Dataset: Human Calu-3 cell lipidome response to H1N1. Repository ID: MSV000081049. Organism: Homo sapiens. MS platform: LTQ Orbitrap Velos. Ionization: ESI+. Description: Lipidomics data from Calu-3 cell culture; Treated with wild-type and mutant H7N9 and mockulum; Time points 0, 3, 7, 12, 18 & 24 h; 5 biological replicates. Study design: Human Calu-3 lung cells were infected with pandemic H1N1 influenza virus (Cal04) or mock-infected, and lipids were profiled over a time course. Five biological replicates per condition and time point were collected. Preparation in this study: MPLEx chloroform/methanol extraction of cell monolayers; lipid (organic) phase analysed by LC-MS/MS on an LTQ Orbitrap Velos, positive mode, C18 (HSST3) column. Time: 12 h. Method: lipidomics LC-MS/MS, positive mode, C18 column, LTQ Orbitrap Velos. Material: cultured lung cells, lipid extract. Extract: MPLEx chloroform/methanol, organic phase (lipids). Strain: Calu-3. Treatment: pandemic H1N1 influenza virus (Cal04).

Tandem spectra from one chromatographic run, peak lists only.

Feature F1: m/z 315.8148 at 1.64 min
298.2226 851
274.9362 749
271.1718 310
269.0361 999
256.8669 326
255.2150 693
245.0954 448
242.0047 586
212.2065 612
187.1727 823
117.9686 363
117.0238 564
115.9765 376
99.0864 324

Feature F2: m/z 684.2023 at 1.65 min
475.0077 64
429.0872 340
400.9828 102
359.0282 999
355.0696 627
341.0174 741
299.0615 123
285.0087 200
281.0502 101
239.0943 207
225.0425 313
223.0637 80
221.0837 465
149.0447 310

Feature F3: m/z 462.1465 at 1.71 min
453.2677 24
445.0651 999
443.8597 150
420.7318 169
417.8062 59
416.9083 21
401.8352 76
385.7970 22
308.8722 20

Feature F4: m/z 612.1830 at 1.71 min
417.0330 144
402.9814 110
357.0677 999
356.0705 326
355.0697 535
301.0599 117
299.0616 217
287.0065 170
285.0087 233
239.0945 157
223.0820 154
222.0837 111
221.0839 313
149.0448 223

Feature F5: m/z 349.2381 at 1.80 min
339.7161 82
331.8817 284
331.0486 453
308.8392 181
307.8629 135
290.2872 179
289.1953 130
251.1692 332
247.0431 975
233.0438 999
219.1076 171
148.9720 513
137.0486 92
85.1201 173

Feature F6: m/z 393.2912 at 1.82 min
376.9553 158
375.7449 400
374.9955 747
352.7603 236
351.8533 365
281.1530 999
280.1057 400
262.2043 237
167.9995 155
151.0432 241
150.0325 359
149.0492 243
114.1080 212
113.1219 294

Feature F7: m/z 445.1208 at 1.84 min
429.9389 26
429.0144 999
427.9797 173
426.9369 240
410.0323 60
403.7746 78
402.8538 75
384.9968 51
372.8610 37
356.9249 39
332.9951 31
326.9178 30
317.2204 38
311.3281 32

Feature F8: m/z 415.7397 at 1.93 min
399.7212 85
398.8076 999
398.1744 139
397.4607 702
374.7900 436
374.0860 195
370.4319 98
369.1404 52
357.9678 54
356.9902 64
339.9803 52
227.1509 79
226.0620 57
115.9706 106

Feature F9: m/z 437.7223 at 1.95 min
420.8224 749
419.4992 999
414.6645 241
397.3123 165
392.2126 700
379.7754 184
377.7936 319
376.6509 210
374.8702 150
325.8845 204
324.9833 424
323.9572 502
322.9390 164
199.0062 151

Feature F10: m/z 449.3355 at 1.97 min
432.9747 471
431.8235 999
430.8218 590
408.6831 519
407.9918 139
407.3838 329
390.8727 150
347.2155 102
293.1934 101
290.2400 361
289.2666 134
277.2306 104
141.1229 139
109.0463 175

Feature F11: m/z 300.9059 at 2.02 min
285.0112 28
283.2193 142
282.3283 75
259.8857 519
258.8499 79
256.8862 999
255.1250 68
244.1888 22
243.2714 43
241.0669 84
240.1865 159
231.1750 36
216.8988 22
191.0978 62

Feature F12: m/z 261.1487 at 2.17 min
244.1911 202
243.1900 813
233.2404 49
226.1075 89
225.2357 121
219.7443 436
217.8465 999
216.9252 942
177.1693 65
173.2012 92
170.1948 41
169.1072 45
163.0562 37
133.0569 52
